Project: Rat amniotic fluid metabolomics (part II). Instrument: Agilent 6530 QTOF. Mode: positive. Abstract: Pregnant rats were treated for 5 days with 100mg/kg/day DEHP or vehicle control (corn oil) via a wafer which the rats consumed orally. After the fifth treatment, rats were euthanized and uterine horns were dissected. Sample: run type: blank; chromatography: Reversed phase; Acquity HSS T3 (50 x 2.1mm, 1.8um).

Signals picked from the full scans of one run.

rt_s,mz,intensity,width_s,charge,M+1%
1421,755.026,8.8e3,5,-,-
1421,803.495,5.3e3,6,-,-
1421,786.011,4.1e3,4,-,-
1421,721.868,3.4e3,4,-,-
1422,380.243,1.9e4,4,2,45
1422,729.519,1.1e4,4,2,85
1422,801.061,9.3e3,4,2,109
1422,450.789,8.6e3,5,2,52
1422,378.245,5.8e3,5,2,56
1422,493.339,4.2e3,5,3,96
1422,739.517,3.9e3,4,1,67
1422,480.693,3.7e3,4,3,90
1422,742.188,3.5e3,3,3,152
1422,721.857,3.4e3,4,3,88
1422,362.268,3.4e3,5,-,-
1422,785.514,2.0e4,5,1,50
1422,862.623,1.0e4,4,1,56
1422,372.255,6.1e3,4,-,-
1423,755.530,5.5e3,8,-,-
1423,884.607,1.2e4,6,1,57
1423,757.031,4.9e3,4,2,110
1424,791.528,5.7e3,7,-,-
1424,649.484,3.8e3,5,2,69
1424,412.739,3.7e3,7,-,-
1424,406.759,1.1e4,3,1,17
1424,775.557,8.7e3,3,-,-
1424,722.563,4.2e3,3,-,-
1424,781.510,3.6e3,11,-,-
1425,852.579,8.7e3,3,-,-
1425,743.563,6.7e3,3,1,51
1425,597.427,5.4e3,10,1,39
1425,599.442,4.6e3,4,1,53
1425,127.981,4.5e3,15,-,-
1425,853.561,3.4e3,6,-,-
1425,726.513,1.8e4,4,-,-
1425,371.743,7.5e3,4,2,72
1425,738.546,6.5e3,3,-,-
1425,705.524,5.7e3,4,1,32
1425,854.548,4.4e3,4,1,54
1426,699.541,1.7e4,3,1,44
1426,829.545,1.5e4,3,-,-
1426,806.552,1.4e4,8,1,52
1426,872.576,1.3e4,4,1,55
1426,677.559,1.3e4,4,1,46
1426,358.256,1.2e4,4,2,47
1426,344.696,4.9e3,4,-,-
1426,441.762,3.4e3,4,2,60
1427,777.037,3.6e3,4,-,-
1427,800.521,2.0e4,5,1,57
1427,714.535,1.1e4,4,2,57
1427,408.747,8.3e3,5,2,53
1427,366.254,4.7e3,4,-,-
1427,717.525,3.7e3,5,2,81
1428,778.534,1.7e4,7,1,75
1428,393.756,1.4e4,4,2,48
1428,773.515,1.3e4,5,-,-
1428,373.243,9.0e3,4,2,48
1428,379.258,8.8e3,4,2,47
1428,406.235,8.6e3,5,-,-
1428,742.539,8.5e3,5,-,-
1428,394.755,6.2e3,4,2,61
1428,374.242,4.6e3,4,2,44
1428,743.025,4.5e3,4,1,39
1428,753.018,4.0e3,3,-,-
1428,724.029,3.8e3,4,-,-
1428,769.513,3.4e3,3,1,78
1428,763.499,3.3e3,3,-,-
1428,719.566,1.1e4,4,1,45
1428,741.545,9.3e3,4,-,-
1428,775.530,3.5e3,4,-,-
1429,587.442,8.6e3,3,2,81
1429,915.740,1.3e4,3,1,68
1429,263.683,8.6e3,3,2,33
1429,766.534,7.5e3,4,-,-
1429,243.168,6.0e3,4,2,33
1429,531.341,5.4e3,3,-,-
1429,772.540,4.6e3,8,-,-
1429,741.015,3.3e3,4,-,-
1430,657.507,2.1e4,4,1,43
1430,383.265,2.0e4,5,2,49
1430,189.638,1.6e4,3,2,24
1430,581.454,1.3e4,4,1,44
1430,169.124,5.3e3,4,-,-
1430,794.528,5.1e3,5,1,67
1430,601.478,3.5e3,12,-,-
1430,568.427,3.3e3,11,-,-
1430,805.554,1.4e4,10,-,-
1431,838.497,4.0e3,4,1,50
1431,844.514,3.6e3,6,1,57
1431,553.394,8.0e3,3,-,-
1431,532.468,4.1e3,3,-,-
1432,453.335,6.0e3,6,1,33
1432,110.009,4.3e3,49,-,-
1432,782.549,6.3e3,3,-,-
1432,369.763,5.8e3,4,-,-
1432,764.520,5.3e3,6,2,53
1432,700.571,5.2e3,4,-,-
1432,761.513,4.9e3,3,2,81
1432,775.020,4.7e3,7,-,-
1433,393.737,7.0e3,4,2,42
1433,783.522,4.7e3,3,-,-
1433,758.508,4.2e3,2,1,70
1433,563.234,3.6e3,6,1,38
1433,778.024,3.3e3,8,-,-
1433,751.545,3.3e3,5,-,-
1433,450.298,1.5e4,5,1,24
1433,750.011,1.2e4,3,1,25
1433,820.515,1.1e4,5,1,49
1433,337.169,8.1e3,5,1,19
1433,810.492,7.3e3,3,-,-
1433,815.502,5.9e3,3,-,-
1433,449.726,4.7e3,4,-,-
1433,784.526,4.2e3,8,-,-
1433,784.006,3.8e3,5,1,53
1433,811.516,3.7e3,4,-,-
1433,144.976,3.6e3,17,-,-
1433,789.526,3.6e3,10,2,70
1433,319.197,3.5e3,6,-,-
1434,787.024,3.9e3,6,-,-
1434,421.754,1.3e4,8,2,58
1434,176.953,4.3e3,15,-,-
1434,133.930,3.9e3,16,-,-
1435,174.957,6.4e3,16,-,-
1435,681.505,5.1e3,9,-,-
1435,185.110,3.9e3,5,-,-
1435,737.556,2.1e4,4,1,47
1435,715.575,1.6e4,4,1,47
1435,377.265,1.4e4,4,2,45
1435,695.573,8.1e3,10,1,57
1436,830.552,1.1e4,5,1,52
1436,808.560,6.8e3,5,-,-
1436,127.957,5.5e3,6,-,-
1436,127.964,6.4e3,9,-,-
1437,410.755,7.4e3,6,2,28
1437,870.521,5.5e3,4,1,56
1437,507.399,5.2e3,3,1,34
1437,864.510,5.1e3,5,1,54
1437,740.524,4.1e3,3,-,-
1437,188.979,3.7e3,5,-,-
1437,361.168,3.4e3,4,-,-
1437,882.484,3.4e3,8,1,59
1438,476.314,1.4e4,4,1,27
1438,854.562,7.5e3,9,1,68
1438,790.532,6.3e3,6,2,67
1438,799.530,5.8e3,6,-,-
1438,846.523,5.2e3,3,1,57
1438,877.561,4.4e3,2,1,52
1438,800.021,3.9e3,3,1,51
1438,718.541,3.5e3,4,-,-
1438,406.743,3.5e3,3,-,-
1438,787.526,1.7e4,4,-,-
1438,788.025,7.8e3,3,1,33
1438,776.026,6.6e3,2,1,30
1438,840.511,6.2e3,3,-,-
1438,783.538,5.7e3,4,-,-
1438,413.241,5.6e3,5,2,62
1438,798.534,5.6e3,3,-,-
1438,752.038,5.5e3,3,1,50
1438,852.548,3.7e3,3,1,58
1439,381.250,6.8e3,3,2,34
1439,759.549,5.0e3,3,-,-
1439,758.020,4.8e3,4,-,-
1439,759.028,4.1e3,3,1,38
1439,741.531,3.9e3,5,-,-
1439,594.485,3.8e3,4,-,-
1439,399.758,3.5e3,3,2,59
1439,400.764,1.5e4,7,2,47
1439,380.251,1.1e4,8,2,51
1439,401.762,8.3e3,8,2,47
1439,793.549,4.0e3,7,-,-
1440,732.035,7.4e3,6,2,101
1443,831.573,6.1e3,5,1,44
1443,770.024,4.7e3,7,1,72
1443,799.524,7.0e3,3,2,76
1443,852.545,3.9e3,4,1,54
1444,749.036,1.8e4,4,2,95
1444,764.040,3.5e3,3,-,-
1444,768.553,2.6e4,4,1,52
1444,758.558,1.9e4,5,1,22
1444,478.330,8.7e3,5,1,30
1444,403.754,8.5e3,3,2,45
1444,788.027,7.7e3,4,-,-
1444,724.534,5.3e3,3,-,-
1444,755.034,4.3e3,3,2,89
1444,758.019,3.8e3,5,-,-
1445,774.043,1.5e4,3,2,104
1445,790.534,1.4e4,4,1,54
1445,812.535,7.1e3,4,2,89
1445,840.515,4.1e3,4,1,50
1445,782.025,3.4e3,3,-,-
1445,800.532,1.2e4,4,2,106
1445,775.532,1.1e4,3,2,91
1445,825.541,7.7e3,4,2,111
1445,890.523,4.7e3,4,1,59
1445,431.749,4.2e3,4,2,55
1445,751.021,4.0e3,3,-,-
1446,372.748,2.0e4,4,2,51
1446,743.034,3.7e3,3,2,84
1446,391.754,2.0e4,4,2,52
1446,794.538,6.4e3,4,2,89
